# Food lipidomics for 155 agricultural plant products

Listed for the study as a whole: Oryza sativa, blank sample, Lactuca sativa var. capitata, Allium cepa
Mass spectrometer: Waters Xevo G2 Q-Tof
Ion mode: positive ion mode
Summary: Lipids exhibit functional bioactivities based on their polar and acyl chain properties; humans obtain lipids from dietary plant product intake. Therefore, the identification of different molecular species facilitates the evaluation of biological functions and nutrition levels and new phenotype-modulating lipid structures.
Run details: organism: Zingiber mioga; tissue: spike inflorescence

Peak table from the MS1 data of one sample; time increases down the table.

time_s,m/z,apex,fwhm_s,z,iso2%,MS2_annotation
349,1020.7657,4.3e3,10,1,-,
349,1026.7737,3.7e3,12,-,-,
350,1052.7749,5.2e3,13,1,-,
352,684.6473,1.5e4,6,1,-,
352,950.7430,1.4e4,8,1,-,C59H100NO8+
352,654.6378,5.0e3,6,-,-,
352,764.6142,2.8e3,6,-,-,
353,517.2952,1.8e4,6,1,96,
353,640.5863,7.2e3,6,-,-,
353,868.6799,3.3e3,14,-,-,
353,1092.8270,2.6e3,14,1,-,
355,666.6385,6.8e4,10,1,12,C42H84NO4+
355,1046.7848,4.1e4,9,1,25,
355,855.7091,1.4e4,7,-,-,
355,869.6171,8.0e3,19,1,-,
355,836.6937,5.0e3,7,-,-,
355,568.4039,2.7e3,18,-,-,
357,856.6994,1.6e5,8,1,21,*OCC1OC(OC2CCC3(C)C(=CCC4C3CCC3(C)C(C(C)CCC(CC)C(C)C)CCC43)C2)C(O)C(O)C1O with * = one 18:2 acyl chain; C53H90O7 [M+NH4]+
357,696.6468,7.0e3,7,1,10,
357,1043.7770,6.4e3,10,1,24,
357,1008.7458,5.5e3,13,1,-,
361,397.3829,1.4e4,11,1,5,
361,816.6533,8.1e3,9,1,-,
361,1072.7998,6.9e3,7,1,-,
361,886.7323,2.7e3,6,1,-,
362,818.6833,2.0e4,7,1,16,C50H92NO7+
362,301.2173,7.0e3,24,1,-,
362,869.6230,6.5e3,17,-,-,
362,273.2224,4.9e3,18,1,-,
362,942.7359,4.5e3,7,1,22,
363,828.6509,2.9e3,8,-,-,
364,666.6044,3.3e3,6,-,-,
364,1098.8463,2.6e3,15,1,-,
366,1054.7911,2.5e3,10,1,-,
367,871.5719,4.4e4,9,1,20,
367,668.6533,4.2e4,7,1,-,
367,926.7418,2.4e4,13,1,19,
367,844.6947,7.7e3,8,-,-,
369,1022.7855,7.4e4,8,1,-,
369,952.7576,2.5e4,10,1,25,C59H102NO8+
